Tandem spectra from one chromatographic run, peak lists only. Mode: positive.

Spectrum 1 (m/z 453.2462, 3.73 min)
low, 0-5%: 99.0752, 127.1113, 139.0722, 149.1156, 191.0293, 201.0883, 211.0921, 215.0181, 227.1105, 233.1127, 235.1737, 240.1208, 241.1273, 247.0973, 249.1830, 265.0725, 269.1639, 275.1507, 283.1249, 293.1019, 321.2459, 329.2080, 332.1082, 344.2119, 351.0450, 352.2405, 381.2097, 433.0606, 445.2218, 450.2656
mid, 5-25%: 227.1229, 391.2396, 435.3093, 443.7599
high, 25-60%: 451.2651
top, 60-100%: 453.2466

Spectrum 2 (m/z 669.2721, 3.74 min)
low, 0-5%: 154.0718, 167.1056, 179.0387, 200.1423, 209.1179, 213.1088, 245.1493, 310.1448, 315.1657, 319.2036, 326.1797, 337.0595, 337.2125, 339.2084, 340.2186, 352.2201, 354.1111, 365.1983, 390.1911, 429.1949, 454.2185, 593.4678, 610.3090, 611.2435, 666.3577, 667.3226, 667.4604
mid, 5-25%: 274.2765, 549.2328, 610.2500, 666.4362, 667.3713
high, 25-60%: 337.1014, 353.0997, 609.2504
top, 60-100%: 669.2723

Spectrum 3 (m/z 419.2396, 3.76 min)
low, 0-5%: 99.0741, 119.0814, 125.0945, 126.0933, 129.0943, 154.0857, 164.0684, 175.0725, 205.0802, 209.1518, 229.1186, 230.1279, 231.0785, 245.1382, 263.0816, 267.1562, 269.1878, 275.1030, 277.1860, 289.1779, 303.1540, 306.2388, 353.1956, 355.2170, 361.2259, 366.9972, 381.0285, 383.2408, 389.2180, 399.2349, 401.1718, 401.2181, 417.1822
mid, 5-25%: 417.2285, 417.2628
top, 60-100%: 419.2397

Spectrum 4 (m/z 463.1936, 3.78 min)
low, 0-5%: 81.0576, 83.0836, 99.0793, 123.0373, 155.1040, 183.1031, 196.1087, 197.1514, 227.1341, 238.1249, 239.1854, 249.1085, 249.1487, 251.1219, 262.2477, 271.1519, 280.2629, 307.1941, 310.2788, 361.2092, 363.1998, 391.2010, 403.1606, 443.2608, 445.2472, 445.3329, 447.2755, 460.2179, 460.2770, 460.3247, 460.7420, 461.2073
mid, 5-25%: 347.1077, 461.2542, 461.2881
top, 60-100%: 463.1938

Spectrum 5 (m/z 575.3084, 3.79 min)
mid, 5-25%: 175.0911, 193.1127, 209.0813, 213.1089, 227.1277, 227.1534, 247.1330, 261.1026, 295.1882, 335.1925, 335.2237, 363.1584, 363.2120, 365.1425, 375.2137, 379.2118, 385.2007, 387.2047, 388.2126, 390.2331, 401.2150, 416.2401, 435.2347, 461.2470, 517.2991, 521.3148, 537.3431, 555.3531, 561.3340, 572.3282
high, 25-60%: 337.1059, 539.2796, 557.2975, 573.3100, 573.3500
top, 60-100%: 575.3163

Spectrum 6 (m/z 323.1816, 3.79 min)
low, 0-5%: 163.1187, 208.1276, 256.9282, 302.1505
mid, 5-25%: 85.0575, 99.0378, 101.0542, 125.0918, 153.0882, 165.0853, 175.0775, 184.1061, 192.0920, 199.0647, 206.1493, 207.0950, 208.1462, 228.1036, 233.1179, 257.0779, 257.1355, 259.1323, 263.0930, 267.1513, 271.1599, 278.2267, 279.1385, 284.1309, 296.2222, 299.1407, 306.2046, 307.2316, 314.1442, 321.1720, 321.2050
top, 60-100%: 323.1819

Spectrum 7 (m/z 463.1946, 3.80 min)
low, 0-5%: 91.0529, 99.0394, 109.0964, 147.0583, 175.0935, 190.0871, 191.1357, 216.0406, 227.1235, 246.1318, 251.1173, 280.2632, 281.2650, 303.1515, 306.1623, 315.1437, 335.1741, 339.1494, 341.1594, 347.1105, 365.1954, 387.2529, 397.3014, 405.2174, 407.2905, 429.1128, 429.2733, 437.9877, 443.2605, 445.3319, 460.2615, 460.3267, 461.2008
mid, 5-25%: 461.2506, 461.2874
top, 60-100%: 463.1912

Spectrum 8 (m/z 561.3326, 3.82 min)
mid, 5-25%: 125.0904, 195.1305, 199.1265, 245.1279, 249.1116, 337.0996, 356.2131, 374.2242, 375.2173, 383.2095, 397.2156, 402.2303, 403.2599, 415.2305, 416.2441, 421.2472, 445.2492, 503.2944, 504.3110, 505.3022, 541.3171, 545.3226, 558.3142
high, 25-60%: 171.1011, 189.1102, 213.1111, 369.2282, 401.2208, 544.3212
top, 60-100%: 227.1248, 355.2119, 373.2224, 387.2403, 525.3072, 543.3149, 559.3220

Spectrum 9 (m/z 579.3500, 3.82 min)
low, 0-5%: 127.0755, 161.1085, 207.0961, 263.1567, 321.1672, 322.0317, 363.2060, 463.1935, 470.2393, 481.2712, 558.3539, 576.3605
mid, 5-25%: 213.1081, 295.1561, 311.0564, 319.1543, 319.1882, 320.1558, 335.1799, 337.0793, 337.1052, 351.1827, 395.2014, 401.2141, 419.2418, 421.2561, 423.1885, 437.2465, 461.2483, 463.2650, 519.2911, 521.3127, 576.3224, 577.2715
top, 60-100%: 577.3341, 579.3500

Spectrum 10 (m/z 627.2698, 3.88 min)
mid, 5-25%: 147.1147, 149.0640, 189.1225, 195.0998, 217.1238, 221.1546, 226.1777, 227.1332, 246.9391, 262.1060, 309.2021, 315.1521, 335.2187, 337.1242, 349.0352, 349.2295, 360.6917, 365.1483, 379.2336, 389.1721, 420.1625, 453.1708, 455.7462, 469.1961, 487.2087, 503.2639, 563.2590, 591.3535, 607.3849, 623.0361, 624.3267, 625.2313, 625.2786
high, 25-60%: 624.0242, 625.3351
top, 60-100%: 627.2773

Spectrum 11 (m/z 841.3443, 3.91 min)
low, 0-5%: 133.0750, 155.0787, 166.0899, 167.0746, 199.0680, 211.1001, 272.1463, 288.0244, 321.2039, 347.0248, 369.1993, 374.2463, 405.2656, 503.3030, 531.3058, 561.3323, 567.4796, 596.7991, 673.4199, 683.5457, 709.4854, 721.2932, 721.3101, 746.1334, 781.3854, 803.4498, 829.4645, 837.3998, 837.4454, 839.3550, 839.4241, 839.5085
mid, 5-25%: 662.2883, 781.3198, 782.3193
top, 60-100%: 841.3483

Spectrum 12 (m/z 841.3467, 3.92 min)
low, 0-5%: 139.0739, 151.1096, 297.1784, 337.1052, 369.1535, 429.2126, 436.1488, 436.2452, 451.0128, 455.2024, 481.2169, 481.2760, 487.2585, 495.2639, 518.1990, 531.2750, 533.3151, 541.2465, 601.2741, 647.7076, 661.2720, 697.4319, 721.2963, 722.3030, 734.4497, 739.3060, 771.3734, 783.3416, 837.5236, 838.4608, 839.4170, 839.4636, 839.4993
mid, 5-25%: 781.3258, 782.3223
top, 60-100%: 841.3480

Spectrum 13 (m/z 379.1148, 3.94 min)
low, 0-5%: 125.1293, 145.0910, 149.0925, 155.1023, 161.0164, 163.1067, 167.1430, 171.1147, 189.0848, 195.1179, 201.1209, 209.1126, 214.9503, 222.1245, 249.1478, 251.0809, 257.0669, 263.2423, 265.1836, 291.2360, 294.0929, 319.2310, 320.1877, 324.0665, 329.2424, 332.2621, 332.6620, 345.2344, 346.2521, 355.1777, 361.2393, 363.2332, 366.2099, 377.1810
mid, 5-25%: 377.2315
top, 60-100%: 379.1170

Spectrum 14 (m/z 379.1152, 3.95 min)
mid, 5-25%: 99.0624, 99.0738, 109.0236, 109.0993, 127.1069, 129.0658, 135.0853, 147.1135, 159.1190, 169.0562, 179.1039, 197.0081, 248.0904, 250.0682, 250.1450, 257.1137, 262.2595, 265.1402, 283.1611, 287.9580, 291.2094, 295.2240, 305.1739, 306.0563, 317.2119, 339.0566, 343.2714, 355.1612, 359.1870, 361.2783, 367.1747, 370.1872, 371.2162, 376.2059
high, 25-60%: 377.2272
top, 60-100%: 379.1137

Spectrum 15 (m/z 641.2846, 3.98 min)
low, 0-5%: 137.1334, 164.0420, 183.1341, 303.1107, 345.2457, 399.1346, 435.2359
mid, 5-25%: 187.0690, 190.0561, 227.1295, 245.0720, 285.0806, 301.0904, 302.0936, 311.2166, 321.1271, 325.2000, 335.2295, 337.1049, 345.1609, 397.2170, 411.2079, 415.1780, 440.1593, 454.1804, 467.2381, 471.1964, 529.0112, 570.3780, 623.3363, 638.1364, 638.3206, 638.3975, 639.3173
high, 25-60%: 453.1825
top, 60-100%: 641.2844

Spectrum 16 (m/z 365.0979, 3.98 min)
low, 0-5%: 123.0394, 129.0669, 133.0777, 133.0940, 135.1115, 149.0559, 151.0919, 155.1074, 161.1169, 169.0757, 173.0155, 213.0905, 223.0283, 223.0959, 225.1315, 232.1344, 238.1534, 245.0753, 261.1516, 271.0799, 275.2128, 295.1046, 305.1482, 305.2101, 319.6702, 321.1513, 331.2380, 335.1833, 344.2332, 347.2537, 353.1603, 363.1554
mid, 5-25%: 181.1209, 363.2015, 363.2444
top, 60-100%: 365.1003

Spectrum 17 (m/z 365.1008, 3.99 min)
low, 0-5%: 93.0641, 132.0681, 133.0849, 142.1206, 152.9921, 175.1067, 189.0895, 199.0106, 199.9613, 201.1587, 209.0737, 209.1374, 225.1009, 225.1882, 227.0387, 233.1425, 234.1907, 247.0891, 248.0936, 249.1143, 249.1388, 263.1767, 265.1692, 265.2385, 268.0655, 285.0900, 285.1654, 291.1049, 293.1169, 317.0243, 317.1685, 342.7562
mid, 5-25%: 180.9877, 255.0629, 363.2577
top, 60-100%: 365.0980

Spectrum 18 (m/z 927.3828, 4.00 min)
low, 0-5%: 173.1054, 181.0962, 217.1244, 226.1348, 243.1238, 365.2183, 403.2106, 413.1187, 423.1824, 451.2663, 461.2464, 498.3261, 509.2072, 517.3077, 518.4167, 567.2570, 620.4622, 628.2866, 696.9823, 727.4686, 748.3249, 809.3647, 817.4723, 844.3029, 859.3428, 868.3521, 923.4819, 923.5295, 925.2919, 925.3859, 925.4764
mid, 5-25%: 807.3488, 808.3347, 867.3583, 869.3679
top, 60-100%: 927.3834

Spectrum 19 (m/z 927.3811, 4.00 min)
low, 0-5%: 184.1126, 196.1092, 197.0795, 229.1124, 295.1622, 305.1825, 365.2107, 383.1870, 406.0067, 425.2289, 437.1900, 437.3154, 438.2048, 443.1021, 507.2304, 508.2491, 509.2959, 517.2443, 520.2990, 561.3231, 567.3011, 687.2773, 720.3931, 747.3405, 748.3199, 769.5046, 807.3422, 808.3456, 838.5851, 868.3672, 869.3747, 923.5470, 924.5211, 925.5610
mid, 5-25%: 867.3659
top, 60-100%: 927.3847

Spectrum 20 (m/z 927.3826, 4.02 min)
low, 0-5%: 81.0642, 135.0689, 217.0697, 227.1283, 295.2119, 333.6917, 351.1859, 365.2125, 407.1942, 413.2036, 437.2000, 446.3357, 451.2350, 463.1796, 485.2529, 509.3052, 518.2513, 573.3187, 583.2496, 593.3003, 663.4002, 665.3511, 687.3046, 688.2853, 747.3394, 748.3113, 771.1088, 807.3432, 808.3458, 809.3306, 869.3600, 923.0442, 925.3505
mid, 5-25%: 867.3592, 868.3730
top, 60-100%: 927.3819

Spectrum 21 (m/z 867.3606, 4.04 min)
mid, 5-25%: 107.0834, 184.0670, 195.1105, 220.1164, 249.1664, 303.6822, 304.1420, 435.2283, 436.1795, 437.2800, 443.6982, 447.2303, 460.2716, 473.2142, 491.2336, 519.3044, 537.1150, 551.2954, 553.2171, 597.2637, 609.3252, 618.3127, 647.3632, 696.4161, 776.2408, 777.5798, 784.5874, 807.3241, 863.5053, 864.4327, 864.5376, 865.3332, 865.4427, 865.5005, 865.5936
top, 60-100%: 867.3613

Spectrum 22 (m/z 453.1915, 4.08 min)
low, 0-5%: 167.1454, 228.1392, 229.1934, 235.1100, 263.0784, 281.0815, 298.1105, 303.1468, 309.1749, 325.1703, 383.1861, 401.3930, 419.2086, 450.3662
mid, 5-25%: 113.0935, 147.0781, 159.1088, 179.0659, 190.1077, 235.1271, 236.1470, 251.1740, 277.1786, 277.2101, 343.2237, 351.1823, 353.2767, 364.2051, 375.1746, 393.2440, 401.2688, 406.2579, 450.2957, 451.2794, 451.3570
top, 60-100%: 453.1882

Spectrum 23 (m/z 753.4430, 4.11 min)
mid, 5-25%: 129.0499, 205.0936, 227.1310, 252.1733, 289.0987, 323.1505, 333.1863, 335.2338, 337.2353, 369.0960, 381.1307, 382.1280, 387.2137, 409.1931, 431.1702, 437.2523, 437.3174, 443.2826, 463.2623, 477.2541, 505.2567, 515.6908, 554.2265, 556.6606, 563.3254, 565.3315, 609.2800, 631.2281, 637.3135, 703.3678, 717.4644, 749.3871, 749.4407, 750.4540
high, 25-60%: 751.4128
top, 60-100%: 753.4348

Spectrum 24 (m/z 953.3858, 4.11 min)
mid, 5-25%: 219.1029, 223.1500, 245.1412, 248.1639, 265.1612, 265.1850, 287.1105, 301.1736, 331.1787, 334.7116, 335.2219, 343.1623, 346.2492, 405.3099, 407.1506, 410.6722, 443.2180, 526.2523, 542.3332, 547.3660, 549.3591, 559.7753, 563.3646, 565.2871, 617.3077, 635.2509, 636.3250, 794.3615, 831.3757, 893.3681, 894.3769, 920.5734, 950.4995, 951.0177, 951.5415
top, 60-100%: 953.3976

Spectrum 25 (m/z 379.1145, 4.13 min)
mid, 5-25%: 113.9590, 133.0966, 135.0770, 137.0142, 143.1010, 149.0573, 149.0932, 155.1619, 169.0839, 179.0009, 181.0406, 185.0793, 189.1269, 191.1400, 194.0765, 194.1209, 195.0980, 203.0553, 204.1095, 207.0887, 216.1395, 228.1042, 243.1702, 246.1057, 249.1806, 251.2078, 264.1426, 275.0438, 289.0934, 301.2154, 313.1601, 361.1665, 376.3087, 377.1426, 377.2217
top, 60-100%: 379.1154

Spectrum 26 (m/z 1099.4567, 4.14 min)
low, 0-5%: 129.0659, 169.0959, 181.0952, 227.1646, 237.1291, 259.1535, 305.1580, 319.2015, 427.7097, 431.2834, 453.1806, 477.2413, 503.2620, 538.2924, 549.2988, 549.3399, 563.3530, 590.3475, 673.8476, 756.2797, 782.3643, 837.4355, 838.4299, 859.4064, 886.3975, 919.3917, 920.4417, 979.4120, 1011.5720, 1039.5000, 1040.3088, 1040.4446, 1041.3043, 1041.4346
mid, 5-25%: 1039.4089
top, 60-100%: 1099.4562

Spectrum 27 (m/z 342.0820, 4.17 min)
mid, 5-25%: 106.0304, 150.0584, 163.0721, 212.9833, 238.9999, 257.0089, 265.0135, 281.0257, 284.0268, 285.0261, 340.1102
high, 25-60%: 342.0825
top, 60-100%: 105.0285, 149.0555, 283.0259

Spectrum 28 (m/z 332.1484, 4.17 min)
mid, 5-25%: 105.0281, 150.0596
top, 60-100%: 149.0562

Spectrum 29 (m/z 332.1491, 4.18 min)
mid, 5-25%: 105.0282, 150.0589
top, 60-100%: 149.0560

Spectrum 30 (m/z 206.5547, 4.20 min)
mid, 5-25%: 97.0200, 107.0280, 120.0776, 125.0916, 131.0826, 178.9950, 189.1219, 196.1146, 197.0070, 199.0133, 204.1171, 204.9173
high, 25-60%: 81.0278, 195.0468
top, 60-100%: 105.0289, 204.0510

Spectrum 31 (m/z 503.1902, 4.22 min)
mid, 5-25%: 150.0586, 193.0856, 337.1281, 501.2814, 501.3166
top, 60-100%: 149.0563

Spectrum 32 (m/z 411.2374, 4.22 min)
mid, 5-25%: 87.0374, 99.0394, 109.1070, 135.1154, 155.1068, 163.0760, 163.1484, 165.0802, 175.0804, 179.0647, 189.1056, 193.1158, 208.1042, 211.0740, 229.1795, 245.0515, 258.1085, 264.1438, 275.1784, 284.1381, 291.1584, 294.2534, 297.0675, 299.2433, 310.1758, 323.2742, 334.1548, 352.1531, 366.2545, 375.2610, 376.2825, 388.0409, 394.2602, 399.7022, 409.2174
top, 60-100%: 411.2362

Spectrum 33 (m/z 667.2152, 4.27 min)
low, 0-5%: 335.2186, 339.2520
mid, 5-25%: 337.2336, 338.1077, 353.0984, 354.1031, 665.3682, 665.4287
top, 60-100%: 337.1043

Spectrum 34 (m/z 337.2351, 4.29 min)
mid, 5-25%: 335.2146
top, 60-100%: 337.2359

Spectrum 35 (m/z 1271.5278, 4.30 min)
low, 0-5%: 179.0816, 181.1030, 233.1273, 249.1204, 255.1938, 261.1513, 388.0802, 389.2099, 559.3579, 589.3162, 659.4432, 667.3329, 785.3890, 806.3585, 821.3748, 851.3693, 1004.5158, 1031.4495, 1091.4711, 1092.4600, 1131.5526, 1151.4849, 1152.4674, 1153.4855, 1154.4757, 1187.4082, 1212.5052, 1212.5526, 1213.4962, 1213.5977, 1267.4844, 1268.5278, 1269.5135, 1269.6945
mid, 5-25%: 1211.5063
top, 60-100%: 1271.5321

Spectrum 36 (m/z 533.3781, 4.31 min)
low, 0-5%: 165.0889, 213.1119, 223.0919, 343.1206, 365.1619, 381.2355, 415.2167, 431.1730, 511.0765, 525.7997, 530.2737, 530.3999
mid, 5-25%: 530.3580
top, 60-100%: 531.3662, 533.3806

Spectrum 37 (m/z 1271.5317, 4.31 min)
low, 0-5%: 171.0971, 209.1144, 233.1557, 267.1283, 337.1001, 372.2504, 411.2210, 451.2083, 497.1081, 533.3555, 547.3105, 577.3376, 588.3403, 667.7086, 734.3326, 767.3711, 812.9567, 851.3921, 969.1012, 976.4627, 1032.0383, 1036.4939, 1079.4219, 1091.4165, 1091.4829, 1091.9441, 1145.1942, 1151.4871, 1152.4609, 1212.5131, 1216.5599, 1258.6041, 1267.9852, 1269.6151
mid, 5-25%: 1211.4938
top, 60-100%: 1271.5266

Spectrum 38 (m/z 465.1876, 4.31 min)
low, 0-5%: 99.0730, 125.0934, 153.0844, 167.0867, 181.1187, 195.1158, 197.1412, 207.1769, 211.9742, 235.0804, 274.1723, 285.0991, 291.1069, 305.1683, 308.2202, 319.1940, 321.2097, 385.1426, 463.3386
mid, 5-25%: 123.0725, 138.1260, 161.0944, 209.1044, 217.1198, 265.1487, 321.2453, 344.2574, 418.2822, 421.4624, 447.3191, 451.3044, 462.2146, 463.1846, 463.2597, 463.2991
top, 60-100%: 465.1876

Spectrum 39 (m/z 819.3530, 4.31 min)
mid, 5-25%: 89.0546, 121.0984, 143.1058, 149.0529, 189.0401, 318.1280, 350.9207, 371.1927, 423.1693, 445.6895, 458.7313, 495.2951, 505.3005, 507.2376, 507.2935, 507.3258, 531.2768, 537.2330, 547.3354, 549.3546, 586.7213, 612.2786, 664.3239, 699.3113, 759.3417, 761.3349, 776.3344, 788.1431, 812.4949, 815.4730, 816.3578, 816.4787, 817.2682, 817.4617, 817.5012
top, 60-100%: 819.3511

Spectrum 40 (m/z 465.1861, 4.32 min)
mid, 5-25%: 81.0628, 145.0602, 147.1143, 173.1175, 195.0741, 205.1914, 207.1338, 211.0449, 233.0921, 236.1378, 243.1364, 251.1252, 291.2034, 293.1700, 295.0803, 299.8315, 331.1794, 333.1959, 337.0467, 349.2115, 361.2905, 385.1417, 391.2345, 408.2595, 423.2945, 429.3007, 431.3065, 431.3302, 439.1499, 445.2889, 447.3163, 449.3185, 462.3081, 463.3496
high, 25-60%: 463.2617
top, 60-100%: 465.1866

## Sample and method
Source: Homo sapiens
Instrument: maXis
Study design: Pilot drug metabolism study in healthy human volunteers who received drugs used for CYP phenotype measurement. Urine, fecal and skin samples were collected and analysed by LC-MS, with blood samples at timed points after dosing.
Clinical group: healthy
Material: skin
Data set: DrugMetabolism
